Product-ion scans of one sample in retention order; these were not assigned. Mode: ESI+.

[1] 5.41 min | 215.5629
105.032 <1000>
106.036 <122>
160.991 <248>
162.035 <99>
178.994 <61>
195.212 <127>
197.009 <273>
198.112 <112>
204.057 <266>

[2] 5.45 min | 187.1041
109.101 <179>
113.987 <474>
131.007 <129>
134.949 <188>
150.008 <324>
158.089 <283>
168.020 <1000>
173.024 <257>
183.171 <498>

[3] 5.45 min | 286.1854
98.106 <229>
111.115 <187>
141.166 <214>
183.174 <1000>
183.902 <190>
184.159 <352>
201.190 <265>
209.195 <211>
230.932 <157>
240.267 <274>
252.164 <223>
270.170 <99>
270.290 <593>

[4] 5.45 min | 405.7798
101.061 <313>
102.064 <360>
103.077 <415>
131.108 <343>
133.065 <322>
133.083 <343>
139.116 <385>
142.094 <487>
183.172 <398>
197.085 <347>
202.154 <419>
205.080 <441>
258.205 <360>
268.155 <343>
269.228 <432>
287.109 <318>
288.183 <704>
288.708 <466>
296.158 <356>
314.164 <1000>
323.177 <534>
332.177 <627>
337.217 <415>
360.262 <326>
363.904 <309>
369.249 <394>
388.916 <458>
404.270 <517>

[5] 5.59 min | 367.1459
187.148 <45>
223.134 <113>
224.133 <51>
225.153 <165>
241.149 <127>
241.191 <42>
242.148 <49>
243.164 <446>
259.161 <111>
261.172 <341>
262.178 <55>
267.157 <57>
269.181 <161>
272.828 <50>
277.167 <112>
279.181 <128>
280.194 <59>
285.167 <60>
287.190 <611>
288.189 <117>
293.122 <48>
297.195 <57>
305.199 <416>
306.206 <63>
323.208 <98>
348.183 <50>
349.142 <93>
367.146 <1000>

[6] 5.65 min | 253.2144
99.116 <91>
121.098 <107>
149.134 <84>
179.141 <72>
191.185 <91>
219.210 <96>
235.209 <61>
242.921 <84>
253.217 <1000>

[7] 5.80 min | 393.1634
147.102 <95>
149.025 <152>
188.078 <103>
215.080 <88>
225.151 <173>
241.145 <224>
243.173 <116>
258.902 <86>
261.173 <403>
261.215 <131>
269.176 <146>
279.180 <186>
287.190 <558>
297.240 <1000>
298.245 <331>
305.200 <264>
313.210 <229>
314.218 <137>
331.219 <691>
345.672 <120>
349.224 <119>
350.226 <98>
371.681 <93>
377.206 <193>
382.201 <89>
391.207 <118>
391.239 <188>
393.162 <232>

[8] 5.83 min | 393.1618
101.059 <54>
121.100 <57>
149.032 <83>
183.104 <53>
241.148 <94>
242.151 <77>
243.165 <82>
244.166 <154>
249.177 <65>
259.166 <79>
270.178 <81>
279.188 <126>
285.194 <54>
287.191 <155>
297.239 <1000>
298.247 <96>
303.186 <64>
305.201 <83>
306.202 <54>
313.213 <166>
323.202 <56>
331.213 <435>
349.228 <172>
366.144 <54>
377.199 <330>
378.203 <96>
379.224 <50>
391.229 <65>

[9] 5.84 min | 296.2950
143.084 <19>
145.099 <26>
155.883 <17>
195.069 <14>
226.899 <15>
237.109 <14>
239.239 <35>
273.135 <33>
296.293 <1000>

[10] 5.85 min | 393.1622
151.117 <144>
199.078 <174>
207.092 <151>
223.136 <150>
241.147 <148>
242.153 <122>
243.164 <228>
261.173 <315>
262.147 <174>
269.179 <448>
277.166 <147>
279.188 <333>
287.193 <134>
289.220 <196>
297.237 <1000>
297.280 <123>
305.194 <239>
305.247 <136>
311.182 <144>
313.212 <409>
331.213 <977>
331.354 <134>
332.221 <170>
337.208 <154>
349.223 <251>
350.236 <188>
377.194 <511>
391.256 <216>

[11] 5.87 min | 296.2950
151.115 <98>
170.959 <72>
197.126 <43>
251.120 <79>
253.778 <30>
255.181 <103>
268.264 <60>
274.073 <133>
277.156 <61>
291.157 <89>
296.296 <1000>

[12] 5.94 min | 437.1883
223.137 <56>
225.151 <68>
241.145 <83>
242.151 <19>
243.164 <152>
259.157 <97>
261.174 <148>
262.178 <27>
269.178 <34>
277.171 <20>
279.185 <49>
287.187 <108>
288.193 <32>
305.201 <62>
313.203 <43>
323.205 <16>
331.215 <174>
332.217 <22>
341.267 <230>
342.268 <62>
349.225 <79>
357.234 <129>
358.223 <16>
373.230 <24>
375.242 <271>
376.243 <60>
421.223 <97>
437.189 <1000>

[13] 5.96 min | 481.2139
223.137 <16>
225.154 <64>
233.074 <17>
241.148 <17>
243.163 <109>
244.169 <38>
251.079 <22>
259.153 <37>
261.174 <76>
262.176 <22>
269.178 <29>
279.181 <22>
287.190 <52>
305.198 <36>
306.197 <16>
331.221 <40>
341.264 <65>
357.228 <19>
375.245 <102>
385.292 <21>
401.258 <103>
402.260 <29>
419.268 <164>
420.269 <47>
421.217 <59>
422.228 <17>
437.185 <29>
481.215 <1000>

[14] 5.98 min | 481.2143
189.045 <16>
223.141 <14>
225.151 <53>
241.146 <21>
243.164 <51>
244.169 <20>
251.075 <12>
259.158 <25>
261.172 <74>
269.181 <27>
279.182 <19>
287.190 <72>
288.191 <18>
305.201 <31>
313.204 <23>
331.216 <74>
332.221 <17>
349.226 <22>
357.230 <40>
375.241 <101>
376.246 <16>
385.291 <17>
399.240 <20>
401.260 <143>
402.263 <34>
419.269 <157>
420.269 <43>
481.214 <1000>

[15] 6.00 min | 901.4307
153.090 <42>
176.111 <57>
177.112 <95>
195.121 <167>
225.159 <41>
287.191 <49>
349.223 <46>
357.230 <90>
363.311 <1000>
364.311 <258>
365.313 <51>
370.159 <39>
380.336 <708>
381.336 <237>
385.245 <41>
385.295 <86>
401.255 <106>
419.259 <89>
443.265 <60>
460.297 <445>
461.294 <160>
462.293 <57>
465.253 <46>
481.216 <722>
482.214 <155>
483.221 <90>
487.239 <98>
901.425 <336>

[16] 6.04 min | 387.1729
133.111 <49>
136.923 <36>
172.943 <90>
177.111 <45>
185.092 <39>
190.951 <116>
208.966 <42>
217.145 <39>
223.135 <37>
229.068 <43>
248.827 <29>
255.229 <29>
296.150 <29>
305.200 <48>
330.204 <32>
333.137 <69>
351.094 <33>
351.144 <33>
352.158 <29>
353.310 <30>
369.162 <662>
369.232 <38>
370.164 <245>
371.172 <60>
373.758 <40>
377.201 <30>
385.294 <343>
387.172 <1000>

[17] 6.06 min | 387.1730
136.921 <96>
154.955 <40>
172.944 <145>
190.954 <234>
208.977 <59>
214.896 <43>
224.146 <43>
269.164 <34>
283.264 <67>
289.209 <39>
333.157 <58>
333.194 <31>
339.177 <31>
351.160 <85>
361.706 <33>
362.900 <43>
363.181 <32>
367.882 <38>
369.161 <1000>
369.346 <52>
370.163 <51>
371.169 <59>
371.197 <57>
375.985 <36>
381.344 <40>
385.212 <37>
385.291 <221>
387.175 <623>

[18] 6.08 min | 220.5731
105.033 <1000>
135.114 <76>
160.988 <102>
161.090 <109>
163.079 <60>
164.985 <21>
165.110 <36>
179.005 <141>
188.000 <32>
194.971 <62>
197.017 <101>
200.983 <68>
209.068 <398>
215.023 <758>
216.025 <101>
218.070 <88>

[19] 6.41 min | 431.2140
107.071 <40>
133.084 <69>
169.191 <49>
189.041 <43>
199.132 <50>
212.976 <45>
237.076 <57>
262.182 <64>
277.097 <55>
296.180 <45>
303.138 <49>
303.184 <42>
366.216 <40>
370.154 <51>
370.661 <51>
371.221 <49>
372.233 <66>
380.247 <229>
380.749 <114>
381.254 <82>
414.185 <72>
428.212 <126>
428.382 <45>
428.708 <121>
429.212 <73>
429.319 <689>
429.374 <43>
431.215 <1000>

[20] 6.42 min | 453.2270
89.060 <41>
117.089 <92>
133.085 <67>
140.067 <40>
156.097 <56>
195.118 <63>
207.065 <50>
209.113 <54>
219.103 <49>
239.123 <57>
244.178 <44>
283.177 <45>
293.906 <40>
295.139 <69>
318.185 <43>
320.196 <52>
333.213 <54>
367.292 <45>
402.254 <433>
402.762 <121>
404.748 <41>
422.265 <52>
436.688 <80>
450.722 <103>
451.218 <135>
451.261 <40>
451.726 <42>
453.230 <1000>

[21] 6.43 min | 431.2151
89.062 <149>
133.114 <139>
158.104 <112>
206.089 <120>
239.154 <157>
241.143 <142>
257.107 <120>
283.159 <142>
298.274 <186>
305.126 <161>
309.273 <136>
324.324 <428>
325.333 <1000>
326.330 <514>
333.303 <294>
341.251 <137>
373.162 <124>
380.242 <226>
380.745 <326>
382.875 <134>
420.234 <123>
428.190 <171>
428.321 <121>
428.782 <180>
429.275 <170>
429.327 <889>
429.395 <244>
431.218 <852>

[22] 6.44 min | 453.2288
95.083 <131>
100.116 <132>
133.084 <222>
221.077 <114>
233.167 <107>
255.253 <153>
261.180 <112>
304.124 <146>
320.216 <140>
337.666 <127>
340.682 <107>
359.188 <132>
389.249 <210>
390.267 <93>
396.235 <111>
399.943 <125>
402.259 <473>
402.299 <161>
402.763 <508>
405.271 <122>
421.278 <110>
421.758 <109>
431.224 <133>
450.212 <105>
450.721 <109>
451.200 <374>
451.293 <129>
453.228 <1000>

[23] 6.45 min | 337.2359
125.096 <60>
137.134 <70>
162.073 <29>
218.084 <53>
266.741 <88>
286.162 <63>
319.289 <65>
335.237 <77>
335.691 <96>
337.233 <1000>

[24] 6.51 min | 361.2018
107.085 <30>
134.095 <40>
140.997 <25>
196.031 <42>
225.185 <28>
253.089 <27>
274.178 <33>
278.228 <22>
281.244 <1000>
282.246 <226>
283.258 <32>
284.314 <23>
293.145 <21>
302.182 <21>
341.366 <34>
359.196 <31>
359.374 <85>

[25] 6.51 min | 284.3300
93.071 <29>
95.082 <39>
97.065 <33>
135.088 <38>
150.136 <32>
151.149 <28>
152.152 <39>
165.162 <21>
211.210 <31>
223.209 <41>
229.212 <38>
265.244 <34>
266.921 <46>
284.332 <1000>

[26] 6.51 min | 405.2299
107.084 <152>
147.116 <207>
166.182 <37>
207.055 <140>
209.050 <104>
223.151 <59>
247.085 <75>
269.189 <75>
270.222 <93>
271.224 <72>
285.173 <78>
297.104 <123>
309.673 <88>
325.271 <1000>
326.241 <97>
326.276 <181>
326.332 <78>
327.284 <87>
363.702 <94>
369.226 <161>
381.297 <139>
395.170 <119>
402.393 <88>
403.235 <100>
403.288 <126>

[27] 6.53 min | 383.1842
141.121 <20>
142.938 <88>
144.934 <20>
195.127 <40>
195.195 <8>
230.163 <48>
265.146 <55>
276.154 <19>
279.188 <17>
303.226 <22>
325.226 <29>
345.240 <19>
346.208 <25>
356.201 <15>
374.706 <30>
380.750 <17>
381.219 <29>
383.184 <1000>

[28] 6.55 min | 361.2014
133.089 <30>
151.096 <21>
163.078 <35>
195.121 <157>
233.065 <45>
281.245 <1000>
282.204 <25>
282.248 <195>
299.129 <38>
339.680 <31>
340.178 <23>
341.252 <24>
359.362 <34>

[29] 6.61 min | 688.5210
97.062 <160>
123.053 <139>
131.083 <172>
177.171 <151>
197.228 <146>
212.153 <130>
245.154 <185>
281.252 <139>
288.205 <148>
319.224 <146>
327.194 <132>
351.246 <324>
354.185 <153>
447.274 <185>
533.383 <155>
541.549 <162>
553.456 <141>
573.838 <185>
588.680 <206>
654.412 <132>
661.377 <130>
672.512 <187>
680.370 <150>
685.401 <130>
685.751 <243>
686.514 <151>
686.771 <144>
688.527 <1000>

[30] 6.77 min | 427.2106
85.030 <26>
97.064 <19>
133.093 <20>
148.119 <19>
178.122 <17>
183.999 <25>
247.251 <23>
250.148 <18>
281.133 <23>
307.136 <15>
307.176 <15>
311.289 <46>
324.331 <44>
326.333 <15>
327.141 <25>
329.237 <16>
340.131 <19>
359.113 <20>
365.195 <46>
368.195 <22>
369.303 <42>
381.230 <15>
383.189 <18>
384.212 <23>
425.218 <196>
425.279 <31>
425.326 <17>
427.209 <1000>

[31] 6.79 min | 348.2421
109.101 <485>
133.101 <456>
149.008 <507>
199.146 <684>
203.055 <743>
206.152 <588>
211.971 <662>
219.217 <654>
220.206 <515>
223.047 <596>
237.221 <1000>
255.226 <434>
256.232 <154>
257.103 <515>
265.089 <522>
283.124 <669>
297.256 <618>
300.912 <419>
309.126 <456>
311.194 <882>
313.203 <522>
313.290 <316>
314.281 <596>
320.878 <603>
329.275 <934>
331.261 <529>
333.300 <537>
346.274 <419>

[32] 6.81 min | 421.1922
218.101 <80>
250.112 <81>
259.155 <75>
269.177 <75>
271.187 <129>
287.197 <73>
288.189 <72>
289.223 <81>
295.202 <111>
307.219 <224>
310.216 <94>
315.224 <127>
316.213 <64>
325.273 <1000>
326.276 <151>
333.236 <83>
339.235 <99>
341.232 <155>
343.223 <77>
359.248 <401>
359.311 <94>
360.251 <77>
363.253 <94>
378.261 <167>
399.711 <99>
403.287 <111>
405.221 <67>
406.240 <84>

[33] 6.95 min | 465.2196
111.082 <36>
207.047 <64>
249.150 <41>
253.182 <79>
256.235 <38>
269.178 <158>
270.182 <73>
271.194 <231>
287.192 <159>
289.208 <84>
290.201 <80>
315.219 <235>
316.224 <53>
341.234 <44>
359.246 <86>
360.253 <41>
369.302 <473>
377.261 <52>
384.317 <63>
385.263 <50>
401.258 <56>
403.275 <152>
404.275 <156>
421.292 <54>
449.254 <185>
450.258 <80>
463.272 <48>
465.216 <1000>

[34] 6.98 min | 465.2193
89.057 <50>
91.057 <45>
133.084 <50>
227.239 <80>
253.185 <129>
254.182 <62>
255.233 <150>
271.197 <125>
281.139 <44>
283.170 <52>
287.146 <56>
289.205 <133>
290.211 <61>
307.213 <68>
315.222 <50>
333.228 <64>
359.244 <124>
366.314 <47>
369.299 <1000>
370.305 <120>
384.329 <46>
385.271 <194>
386.273 <47>
403.276 <213>
449.256 <571>
449.348 <58>
450.259 <75>
465.221 <840>

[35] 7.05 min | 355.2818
95.084 <36>
103.041 <52>
122.101 <29>
123.120 <29>
133.104 <50>
151.160 <44>
159.109 <17>
175.156 <57>
179.181 <66>
182.118 <31>
235.242 <26>
245.074 <20>
245.230 <96>
246.230 <18>
247.227 <28>
263.238 <102>
264.246 <48>
265.251 <30>
313.296 <24>
338.877 <28>
353.065 <25>
353.266 <32>
355.280 <1000>

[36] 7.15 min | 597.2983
93.077 <15>
189.043 <42>
207.052 <16>
233.069 <57>
235.153 <14>
251.083 <48>
252.089 <14>
253.183 <44>
257.077 <13>
269.254 <23>
271.198 <16>
277.094 <14>
287.183 <14>
289.207 <14>
297.217 <24>
315.225 <45>
333.228 <20>
359.243 <54>
385.261 <34>
403.271 <33>
429.282 <18>
430.296 <28>
447.297 <24>
473.313 <53>
517.341 <226>
518.352 <69>
519.342 <17>
597.299 <1000>

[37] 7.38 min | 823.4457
99.082 <96>
166.027 <89>
224.103 <103>
228.149 <126>
259.117 <78>
298.054 <79>
306.200 <69>
310.907 <83>
314.140 <86>
337.122 <86>
345.232 <103>
349.161 <116>
423.335 <68>
427.234 <81>
519.248 <80>
519.333 <69>
577.982 <87>
651.645 <67>
693.950 <68>
703.505 <151>
723.508 <98>
728.275 <68>
754.040 <71>
767.688 <95>
775.008 <75>
821.498 <166>
821.557 <166>
823.444 <1000>

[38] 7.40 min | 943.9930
219.120 <51>
231.140 <68>
245.074 <77>
273.240 <66>
283.185 <71>
311.290 <49>
337.240 <49>
420.100 <66>
446.294 <72>
465.715 <58>
471.156 <51>
503.191 <55>
509.246 <79>
537.407 <80>
601.312 <76>
617.412 <60>
636.433 <56>
648.423 <56>
768.122 <46>
800.508 <61>
847.330 <46>
860.527 <44>
868.467 <54>
896.730 <47>
921.706 <45>
927.517 <71>
940.547 <48>
943.993 <1000>

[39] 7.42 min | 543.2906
199.124 <33>
243.141 <52>
267.132 <31>
283.263 <39>
321.226 <44>
359.246 <34>
365.308 <61>
388.293 <26>
394.263 <29>
418.345 <37>
423.344 <387>
424.347 <70>
432.492 <39>
464.449 <27>
476.864 <35>
485.245 <32>
498.248 <36>
501.738 <38>
507.510 <61>
508.499 <39>
511.004 <44>
515.820 <31>
526.499 <33>
528.813 <32>
540.351 <30>
540.864 <34>
541.544 <28>
543.293 <1000>

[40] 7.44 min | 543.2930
99.080 <23>
123.043 <23>
167.107 <27>
191.177 <26>
208.100 <17>
208.178 <24>
213.100 <26>
227.132 <23>
267.125 <15>
298.283 <23>
306.161 <14>
307.267 <15>
309.242 <17>
311.149 <19>
335.226 <18>
335.299 <15>
337.115 <19>
337.201 <27>
337.233 <17>
423.342 <283>
424.349 <98>
427.233 <18>
439.345 <15>
455.138 <22>
485.256 <24>
498.330 <16>
532.802 <19>
543.293 <1000>

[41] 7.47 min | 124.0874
107.058 <68>
124.087 <1000>

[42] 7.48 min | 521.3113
95.014 <60>
153.087 <67>
167.939 <96>
177.116 <77>
195.179 <76>
279.107 <76>
297.280 <51>
311.298 <44>
404.496 <99>
423.363 <49>
435.278 <47>
438.301 <63>
438.765 <54>
441.352 <1000>
441.431 <75>
442.366 <407>
451.284 <55>
456.248 <56>
480.505 <84>
489.801 <48>
498.491 <96>
498.907 <71>
502.370 <100>
507.519 <57>
507.998 <57>
511.030 <82>
519.262 <78>
519.330 <62>

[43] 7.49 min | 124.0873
123.092 <191>
124.087 <1000>
124.122 <67>
124.444 <38>

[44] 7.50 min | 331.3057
127.094 <230>
138.086 <200>
141.162 <225>
221.100 <52>
238.069 <117>
263.117 <70>
285.866 <197>
307.194 <85>
313.252 <301>
313.303 <171>
314.302 <150>
326.209 <153>
327.763 <45>
328.308 <54>
329.189 <244>
329.245 <120>
329.661 <157>
331.304 <1000>

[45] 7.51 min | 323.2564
111.123 <97>
129.066 <100>
139.114 <98>
149.100 <92>
183.137 <59>
194.024 <101>
251.177 <125>
251.275 <93>
257.120 <12>
279.233 <136>
293.185 <64>
300.037 <80>
307.249 <115>
321.178 <101>
321.249 <65>
323.257 <1000>

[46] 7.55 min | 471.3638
91.084 <47>
125.097 <49>
151.016 <40>
151.071 <52>
187.038 <45>
195.139 <50>
220.095 <47>
231.210 <39>
233.052 <51>
250.185 <14>
257.149 <30>
259.150 <69>
263.093 <41>
314.284 <49>
353.307 <23>
387.212 <24>
411.322 <42>
413.122 <25>
425.346 <38>
437.336 <33>
453.130 <39>
455.356 <16>
456.170 <39>
468.334 <43>
469.317 <87>
469.366 <40>
469.444 <29>
471.362 <1000>

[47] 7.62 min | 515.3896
99.083 <80>
113.131 <151>
123.079 <127>
161.106 <111>
166.060 <84>
173.118 <142>
237.173 <152>
254.054 <183>
263.243 <92>
287.202 <132>
301.240 <92>
313.264 <110>
314.219 <67>
314.251 <68>
371.257 <90>
397.255 <70>
397.297 <131>
411.313 <71>
435.299 <88>
455.333 <72>
467.311 <78>
473.348 <80>
481.342 <67>
491.133 <124>
497.255 <123>
513.227 <70>
513.364 <525>
515.389 <1000>

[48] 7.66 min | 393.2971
83.089 <91>
149.019 <157>
171.114 <71>
331.232 <94>
353.278 <48>
359.255 <62>
360.128 <69>
367.198 <85>
391.255 <59>
393.295 <1000>

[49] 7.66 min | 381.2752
97.064 <214>
151.108 <127>
183.033 <189>
185.016 <49>
188.999 <222>
190.021 <196>
222.133 <111>
239.068 <251>
249.109 <106>
255.077 <186>
293.199 <101>
339.300 <217>
357.070 <220>
357.188 <315>
358.189 <253>
361.849 <111>
362.325 <165>
379.286 <341>
381.276 <1000>

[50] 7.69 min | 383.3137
172.990 <32>
188.124 <73>
190.010 <62>
197.076 <49>
200.064 <42>
201.975 <59>
216.171 <56>
239.256 <42>
326.217 <40>
339.223 <58>
357.237 <42>
358.186 <61>
359.194 <68>
361.185 <73>
364.906 <45>
381.238 <31>
381.296 <123>
383.313 <1000>

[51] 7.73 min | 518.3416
133.089 <55>
177.116 <40>
181.095 <62>
183.105 <47>
289.176 <53>
294.174 <49>
309.271 <43>
317.175 <42>
331.209 <37>
333.184 <36>
397.321 <49>
399.264 <38>
402.252 <35>
415.328 <36>
419.217 <36>
464.358 <51>
471.330 <41>
475.438 <33>
481.265 <41>
497.455 <32>
498.998 <49>
507.859 <45>
508.862 <41>
511.414 <62>
515.328 <54>
515.390 <90>
516.361 <74>
518.340 <1000>

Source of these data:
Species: Homo sapiens
MS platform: maXis
Preparation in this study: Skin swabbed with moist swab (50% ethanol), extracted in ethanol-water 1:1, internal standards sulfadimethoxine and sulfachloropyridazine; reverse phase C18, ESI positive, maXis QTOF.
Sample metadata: clinical group: healthy; extract: ethanol-water 1:1; material: facial skin swab; method: C18 reverse phase, ESI positive, maXis
Project: Shiseido skin samples
